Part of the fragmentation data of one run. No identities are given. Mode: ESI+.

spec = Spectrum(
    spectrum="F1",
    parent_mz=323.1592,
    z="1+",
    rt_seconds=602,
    ions=[
    (74.890, 5),
    (99.045, 5),
    (102.092, 6),
    (123.118, 8),
    (169.986, 4),
    (323.160, 100)
]
)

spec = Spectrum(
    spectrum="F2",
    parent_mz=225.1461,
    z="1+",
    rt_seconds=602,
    ions=[
    (55.948, 5),
    (55.992, 6),
    (98.081, 6),
    (105.034, 100),
    (105.070, 49),
    (118.149, 5),
    (147.045, 7)
]
)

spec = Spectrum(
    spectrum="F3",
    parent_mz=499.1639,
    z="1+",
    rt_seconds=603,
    ions=[
    (90.977, 67),
    (98.976, 72),
    (124.991, 50),
    (143.002, 100),
    (158.964, 84),
    (185.012, 89),
    (251.059, 66),
    (259.065, 53),
    (277.075, 42),
    (453.159, 50)
]
)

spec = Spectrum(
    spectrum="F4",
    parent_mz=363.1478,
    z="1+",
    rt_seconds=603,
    ions=[
    (81.071, 3),
    (90.977, 37),
    (102.092, 3),
    (145.051, 3),
    (202.109, 7),
    (317.143, 5),
    (335.153, 100),
    (336.158, 3),
    (349.171, 4),
    (353.163, 13)
]
)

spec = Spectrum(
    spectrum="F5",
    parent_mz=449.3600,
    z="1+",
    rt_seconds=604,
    ions=[
    (84.081, 16),
    (90.977, 24),
    (102.092, 20),
    (123.118, 26),
    (141.001, 13),
    (145.051, 16),
    (202.109, 31),
    (449.362, 100)
]
)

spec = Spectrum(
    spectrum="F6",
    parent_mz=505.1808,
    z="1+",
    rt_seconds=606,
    ions=[
    (90.977, 6),
    (220.936, 2),
    (437.162, 4),
    (437.194, 100),
    (438.197, 12)
]
)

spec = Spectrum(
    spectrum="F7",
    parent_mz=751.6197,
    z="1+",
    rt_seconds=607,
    ions=[
    (102.092, 58),
    (123.117, 15),
    (184.170, 16),
    (202.109, 8),
    (302.199, 10),
    (311.295, 23),
    (368.327, 4),
    (368.352, 100),
    (369.358, 5),
    (394.370, 4)
]
)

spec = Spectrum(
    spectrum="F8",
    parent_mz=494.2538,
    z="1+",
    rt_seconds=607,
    ions=[
    (80.050, 100),
    (90.977, 10),
    (96.939, 3),
    (119.086, 65),
    (123.118, 3),
    (131.913, 3),
    (135.082, 13),
    (220.935, 3),
    (221.940, 3),
    (437.197, 13)
]
)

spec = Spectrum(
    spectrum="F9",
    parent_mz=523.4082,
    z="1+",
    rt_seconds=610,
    ions=[
    (117.071, 5),
    (459.356, 22),
    (460.363, 2),
    (491.327, 3),
    (491.382, 100),
    (492.386, 13),
    (523.409, 8)
]
)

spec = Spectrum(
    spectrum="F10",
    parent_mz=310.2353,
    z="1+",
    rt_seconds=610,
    ions=[
    (84.960, 61),
    (105.071, 64),
    (116.973, 100),
    (117.951, 51),
    (174.991, 76),
    (184.942, 58),
    (197.138, 51),
    (228.793, 55),
    (246.134, 50),
    (251.116, 56)
]
)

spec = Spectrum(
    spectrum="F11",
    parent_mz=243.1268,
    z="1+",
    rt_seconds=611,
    ions=[
    (84.960, 5),
    (85.957, 4),
    (98.976, 5),
    (107.086, 23),
    (107.967, 6),
    (110.976, 5),
    (116.987, 6),
    (135.082, 17),
    (140.124, 4),
    (229.111, 100)
]
)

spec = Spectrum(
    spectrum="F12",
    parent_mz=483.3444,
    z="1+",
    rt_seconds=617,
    ions=[
    (90.978, 4),
    (119.087, 4),
    (123.118, 1),
    (154.046, 1),
    (195.027, 1),
    (215.042, 5),
    (220.936, 5),
    (368.353, 1),
    (439.357, 1),
    (483.345, 100)
]
)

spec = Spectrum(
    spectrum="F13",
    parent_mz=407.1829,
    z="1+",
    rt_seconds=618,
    ions=[
    (102.092, 13),
    (123.118, 26),
    (202.108, 22),
    (206.798, 11),
    (227.051, 12),
    (293.067, 15),
    (380.286, 21),
    (383.659, 12),
    (407.184, 100)
]
)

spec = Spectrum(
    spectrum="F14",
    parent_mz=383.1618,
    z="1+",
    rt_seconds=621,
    ions=[
    (50.955, 18),
    (52.008, 20),
    (90.977, 22),
    (105.985, 22),
    (143.048, 24),
    (145.051, 31),
    (146.123, 21),
    (202.108, 38),
    (315.193, 100)
]
)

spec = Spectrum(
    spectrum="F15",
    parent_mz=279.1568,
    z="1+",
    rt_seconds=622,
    ions=[
    (84.960, 13),
    (149.023, 100),
    (150.028, 3),
    (158.928, 10),
    (176.940, 8),
    (186.924, 7),
    (201.047, 10),
    (204.935, 7),
    (219.057, 34),
    (232.930, 2)
]
)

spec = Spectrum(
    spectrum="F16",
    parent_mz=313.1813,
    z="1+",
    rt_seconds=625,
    ions=[
    (90.974, 26),
    (90.977, 32),
    (95.011, 60),
    (95.086, 33),
    (104.977, 28),
    (107.046, 36),
    (107.050, 100),
    (132.863, 28),
    (228.803, 28),
    (257.143, 38)
]
)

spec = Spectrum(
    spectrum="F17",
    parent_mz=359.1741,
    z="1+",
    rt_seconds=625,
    ions=[
    (131.002, 5),
    (149.012, 10),
    (239.132, 6),
    (257.143, 100),
    (258.146, 5),
    (271.158, 29),
    (275.153, 57),
    (276.156, 3),
    (280.159, 2),
    (289.169, 18)
]
)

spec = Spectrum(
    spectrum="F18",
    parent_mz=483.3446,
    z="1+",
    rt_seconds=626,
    ions=[
    (80.948, 12),
    (89.035, 9),
    (90.977, 33),
    (114.889, 10),
    (119.086, 19),
    (202.108, 18),
    (215.041, 13),
    (220.935, 64),
    (304.305, 9),
    (483.343, 100)
]
)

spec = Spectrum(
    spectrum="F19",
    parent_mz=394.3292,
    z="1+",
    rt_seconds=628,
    ions=[
    (53.044, 75),
    (57.916, 80),
    (131.013, 76),
    (145.051, 94),
    (146.931, 77),
    (202.109, 100),
    (233.956, 78),
    (244.825, 77),
    (250.887, 78),
    (265.252, 75)
]
)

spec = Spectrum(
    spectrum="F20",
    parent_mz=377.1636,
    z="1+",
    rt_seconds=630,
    ions=[
    (84.960, 33),
    (123.118, 9),
    (232.930, 14),
    (277.150, 16),
    (293.143, 40),
    (295.158, 49),
    (307.158, 99),
    (325.171, 16),
    (349.171, 25),
    (377.163, 100)
]
)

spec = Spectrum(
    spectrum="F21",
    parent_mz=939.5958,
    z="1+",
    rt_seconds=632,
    ions=[
    (219.175, 4),
    (226.952, 1),
    (383.445, 1),
    (390.434, 1),
    (542.525, 1),
    (631.397, 3),
    (661.410, 6),
    (662.406, 1),
    (932.253, 1),
    (939.596, 100)
]
)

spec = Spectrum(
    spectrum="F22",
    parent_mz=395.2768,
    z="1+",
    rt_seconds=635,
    ions=[
    (97.007, 2),
    (110.981, 2),
    (123.118, 5),
    (145.050, 2),
    (151.071, 2),
    (169.948, 2),
    (193.102, 5),
    (202.108, 5),
    (284.333, 3),
    (395.277, 100)
]
)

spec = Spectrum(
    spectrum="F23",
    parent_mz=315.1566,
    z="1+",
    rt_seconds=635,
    ions=[
    (78.105, 14),
    (91.055, 100),
    (117.071, 60),
    (145.102, 15),
    (195.118, 24),
    (231.951, 17),
    (232.930, 17)
]
)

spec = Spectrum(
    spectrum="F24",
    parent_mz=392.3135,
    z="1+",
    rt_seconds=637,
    ions=[
    (84.081, 4),
    (149.025, 14),
    (150.809, 3),
    (179.825, 3),
    (202.109, 6),
    (236.164, 6),
    (250.179, 7),
    (261.185, 3),
    (274.316, 3),
    (392.313, 100)
]
)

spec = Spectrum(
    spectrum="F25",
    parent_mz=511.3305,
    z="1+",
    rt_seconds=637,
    ions=[
    (90.977, 8),
    (185.012, 35),
    (203.023, 100),
    (217.038, 11),
    (221.034, 26),
    (325.169, 28),
    (333.150, 12),
    (343.180, 76),
    (357.195, 6),
    (361.190, 7)
]
)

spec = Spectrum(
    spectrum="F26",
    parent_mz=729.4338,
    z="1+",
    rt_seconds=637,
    ions=[
    (90.977, 5),
    (295.168, 5),
    (361.240, 14),
    (382.213, 5),
    (383.220, 4),
    (546.595, 4),
    (563.926, 4),
    (640.772, 5),
    (697.408, 100),
    (698.416, 19)
]
)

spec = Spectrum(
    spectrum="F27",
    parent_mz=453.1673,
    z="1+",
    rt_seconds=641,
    ions=[
    (53.051, 58),
    (90.977, 78),
    (110.895, 59),
    (123.118, 86),
    (155.102, 56),
    (176.871, 56),
    (202.109, 100),
    (211.230, 61),
    (447.262, 54),
    (450.489, 90)
]
)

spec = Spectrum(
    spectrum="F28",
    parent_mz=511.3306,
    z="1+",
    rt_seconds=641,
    ions=[
    (90.977, 5),
    (185.012, 33),
    (203.023, 100),
    (217.038, 10),
    (221.033, 28),
    (325.169, 27),
    (343.179, 79),
    (344.184, 7),
    (357.195, 4),
    (361.190, 8)
]
)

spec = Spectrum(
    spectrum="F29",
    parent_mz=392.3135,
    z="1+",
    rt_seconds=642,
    ions=[
    (50.019, 5),
    (145.050, 10),
    (149.025, 20),
    (214.919, 6),
    (228.987, 5),
    (245.287, 6),
    (392.313, 100)
]
)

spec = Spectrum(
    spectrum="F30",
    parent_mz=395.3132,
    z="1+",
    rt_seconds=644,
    ions=[
    (123.118, 6),
    (202.109, 8),
    (217.170, 5),
    (258.296, 5),
    (294.740, 5),
    (348.764, 4),
    (351.337, 5),
    (362.868, 5),
    (395.317, 100)
]
)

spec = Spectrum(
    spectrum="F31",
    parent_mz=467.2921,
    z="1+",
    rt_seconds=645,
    ions=[
    (195.066, 4),
    (213.013, 4),
    (241.292, 5),
    (298.130, 5),
    (376.289, 54),
    (383.857, 4),
    (394.299, 100),
    (405.829, 4),
    (411.100, 4),
    (422.295, 31)
]
)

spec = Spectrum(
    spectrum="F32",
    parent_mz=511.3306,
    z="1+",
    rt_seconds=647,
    ions=[
    (90.977, 11),
    (185.012, 30),
    (203.023, 100),
    (217.039, 8),
    (221.033, 27),
    (325.169, 25),
    (343.180, 82),
    (344.184, 7),
    (357.196, 5),
    (361.190, 8)
]
)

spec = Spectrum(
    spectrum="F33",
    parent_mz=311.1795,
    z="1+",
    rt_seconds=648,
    ions=[
    (84.960, 5),
    (91.055, 43),
    (105.070, 100),
    (106.074, 4),
    (129.071, 6),
    (167.087, 5),
    (193.103, 6),
    (205.101, 13),
    (219.118, 5),
    (284.192, 4)
]
)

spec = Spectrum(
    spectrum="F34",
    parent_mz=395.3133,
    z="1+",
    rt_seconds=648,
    ions=[
    (64.913, 2),
    (81.070, 3),
    (84.081, 2),
    (95.086, 3),
    (123.118, 3),
    (202.108, 3),
    (229.257, 2),
    (324.219, 2),
    (382.736, 2),
    (395.314, 100)
]
)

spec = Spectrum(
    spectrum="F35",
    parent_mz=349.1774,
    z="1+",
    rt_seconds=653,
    ions=[
    (82.946, 19),
    (86.043, 14),
    (100.128, 10),
    (104.092, 11),
    (155.086, 10),
    (179.779, 13),
    (192.101, 16),
    (197.788, 14),
    (210.112, 49),
    (349.178, 100)
]
)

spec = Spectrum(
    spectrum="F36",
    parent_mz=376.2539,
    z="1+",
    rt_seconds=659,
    ions=[
    (67.033, 8),
    (69.034, 8),
    (111.092, 17),
    (153.145, 7),
    (202.109, 11),
    (273.720, 8),
    (310.312, 9),
    (317.766, 9),
    (376.254, 100)
]
)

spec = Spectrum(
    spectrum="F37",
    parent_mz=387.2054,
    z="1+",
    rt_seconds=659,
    ions=[
    (112.991, 4),
    (131.002, 4),
    (149.012, 2),
    (267.163, 18),
    (285.174, 100),
    (286.177, 6),
    (299.190, 7),
    (303.185, 29),
    (317.200, 3),
    (341.236, 2)
]
)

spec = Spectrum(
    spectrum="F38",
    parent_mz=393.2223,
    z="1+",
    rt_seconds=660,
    ions=[
    (90.977, 100),
    (182.951, 2),
    (273.182, 4),
    (286.834, 2),
    (290.172, 2),
    (325.236, 16),
    (366.713, 2)
]
)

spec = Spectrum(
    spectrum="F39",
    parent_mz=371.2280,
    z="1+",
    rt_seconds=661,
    ions=[
    (133.035, 13),
    (143.020, 5),
    (161.030, 100),
    (324.231, 4),
    (335.167, 14),
    (337.183, 10),
    (342.243, 6),
    (343.270, 14),
    (357.210, 4),
    (361.280, 19)
]
)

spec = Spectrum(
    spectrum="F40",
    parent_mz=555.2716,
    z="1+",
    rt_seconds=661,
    ions=[
    (118.965, 1),
    (202.109, 1),
    (220.882, 1),
    (223.884, 1),
    (367.164, 1),
    (421.202, 3),
    (495.554, 1),
    (513.294, 1),
    (525.677, 1),
    (555.272, 100)
]
)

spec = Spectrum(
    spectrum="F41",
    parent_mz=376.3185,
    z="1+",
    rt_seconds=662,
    ions=[
    (75.023, 4),
    (95.086, 4),
    (111.092, 6),
    (123.984, 4),
    (125.086, 3),
    (249.012, 4),
    (251.286, 4),
    (346.185, 4),
    (376.319, 100)
]
)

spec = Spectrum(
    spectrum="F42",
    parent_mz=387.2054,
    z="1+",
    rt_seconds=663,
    ions=[
    (267.163, 12),
    (285.174, 72),
    (286.178, 5),
    (299.190, 5),
    (303.184, 24),
    (323.226, 46),
    (341.237, 100),
    (342.240, 5),
    (355.252, 7),
    (359.247, 9)
]
)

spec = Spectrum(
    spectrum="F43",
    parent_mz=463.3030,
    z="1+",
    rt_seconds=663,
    ions=[
    (81.071, 2),
    (86.947, 1),
    (450.504, 1),
    (463.303, 100)
]
)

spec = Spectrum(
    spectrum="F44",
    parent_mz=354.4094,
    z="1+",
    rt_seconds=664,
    ions=[
    (85.101, 1),
    (323.226, 13),
    (341.237, 27),
    (354.410, 100)
]
)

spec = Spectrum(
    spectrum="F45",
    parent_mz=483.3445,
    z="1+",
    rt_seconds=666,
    ions=[
    (119.087, 2),
    (126.969, 2),
    (130.991, 2),
    (176.849, 2),
    (202.109, 3),
    (294.369, 2),
    (328.258, 2),
    (336.129, 2),
    (483.344, 100)
]
)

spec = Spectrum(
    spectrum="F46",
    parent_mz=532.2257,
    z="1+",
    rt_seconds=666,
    ions=[
    (81.070, 7),
    (95.086, 11),
    (162.089, 5),
    (264.284, 6),
    (358.308, 100),
    (360.326, 11),
    (376.322, 10),
    (385.009, 6)
]
)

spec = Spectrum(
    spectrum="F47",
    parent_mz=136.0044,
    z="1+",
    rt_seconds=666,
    ions=[
    (80.922, 3),
    (84.960, 100),
    (88.991, 71),
    (89.963, 4),
    (91.055, 18),
    (102.971, 5),
    (107.001, 50),
    (109.011, 3),
    (121.017, 9),
    (125.012, 4)
]
)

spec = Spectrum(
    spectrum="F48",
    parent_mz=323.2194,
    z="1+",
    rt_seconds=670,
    ions=[
    (82.942, 15),
    (173.908, 14),
    (183.064, 55),
    (308.944, 17),
    (323.224, 100)
]
)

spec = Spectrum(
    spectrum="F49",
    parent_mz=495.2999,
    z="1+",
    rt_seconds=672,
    ions=[
    (55.033, 3),
    (71.040, 1),
    (80.050, 1),
    (89.061, 3),
    (90.977, 1),
    (133.087, 1),
    (134.061, 1),
    (304.713, 1),
    (461.688, 1),
    (495.300, 100)
]
)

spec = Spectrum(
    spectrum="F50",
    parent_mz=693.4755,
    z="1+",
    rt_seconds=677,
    ions=[
    (77.052, 2),
    (90.977, 2),
    (102.851, 1),
    (149.023, 1),
    (158.965, 2),
    (216.924, 1),
    (343.133, 6),
    (384.008, 1),
    (512.682, 1),
    (693.477, 100)
]
)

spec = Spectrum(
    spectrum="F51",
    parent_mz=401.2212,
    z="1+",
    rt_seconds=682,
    ions=[
    (85.065, 21),
    (281.179, 24),
    (299.189, 91),
    (313.205, 9),
    (317.200, 21),
    (343.132, 20),
    (355.126, 15),
    (373.136, 100),
    (374.140, 8),
    (391.146, 65)
]
)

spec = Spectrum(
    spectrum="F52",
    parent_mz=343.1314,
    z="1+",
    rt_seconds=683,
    ions=[
    (55.992, 3),
    (60.055, 3),
    (121.114, 4),
    (155.130, 4),
    (343.132, 100)
]
)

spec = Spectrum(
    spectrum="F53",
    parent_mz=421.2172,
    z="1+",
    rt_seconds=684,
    ions=[
    (89.060, 12),
    (90.977, 3),
    (133.087, 6),
    (156.055, 100),
    (157.059, 4),
    (184.089, 7),
    (309.093, 3),
    (376.289, 10),
    (394.300, 20),
    (421.217, 13)
]
)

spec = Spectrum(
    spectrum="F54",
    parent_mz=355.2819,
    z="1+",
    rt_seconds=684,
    ions=[
    (90.978, 1),
    (153.005, 1),
    (173.080, 1),
    (355.282, 100)
]
)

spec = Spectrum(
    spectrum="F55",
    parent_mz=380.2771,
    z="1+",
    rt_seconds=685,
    ions=[
    (90.977, 24),
    (94.027, 100),
    (100.856, 15),
    (108.043, 15),
    (136.074, 26),
    (140.091, 14),
    (150.090, 20),
    (164.105, 23),
    (178.121, 21),
    (222.149, 65)
]
)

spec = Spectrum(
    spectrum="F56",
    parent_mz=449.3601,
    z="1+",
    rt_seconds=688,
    ions=[
    (84.081, 4),
    (90.977, 6),
    (104.054, 4),
    (114.024, 3),
    (155.834, 3),
    (202.108, 5),
    (287.111, 4),
    (309.206, 29),
    (373.105, 4),
    (449.361, 100)
]
)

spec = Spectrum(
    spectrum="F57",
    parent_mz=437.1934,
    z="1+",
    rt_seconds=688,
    ions=[
    (186.023, 4),
    (202.109, 2),
    (303.123, 5),
    (378.322, 9),
    (396.335, 5),
    (406.319, 3),
    (408.256, 9),
    (409.279, 4),
    (410.272, 13),
    (437.194, 100)
]
)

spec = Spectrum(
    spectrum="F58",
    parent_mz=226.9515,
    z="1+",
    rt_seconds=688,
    ions=[
    (90.977, 100),
    (134.097, 7),
    (155.859, 5)
]
)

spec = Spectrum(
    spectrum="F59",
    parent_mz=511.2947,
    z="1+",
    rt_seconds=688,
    ions=[
    (89.060, 2),
    (90.977, 3),
    (185.013, 3),
    (203.023, 16),
    (221.035, 3),
    (240.935, 2),
    (256.266, 7),
    (325.171, 2),
    (343.179, 13),
    (511.295, 100)
]
)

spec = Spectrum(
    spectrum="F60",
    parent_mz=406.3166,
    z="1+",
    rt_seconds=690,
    ions=[
    (360.315, 7),
    (376.307, 9),
    (378.322, 100),
    (379.324, 14),
    (396.333, 58),
    (397.338, 8),
    (406.317, 9)
]
)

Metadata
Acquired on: Thermo Fusion
Run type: standard
Material: metabolite standards
Dataset: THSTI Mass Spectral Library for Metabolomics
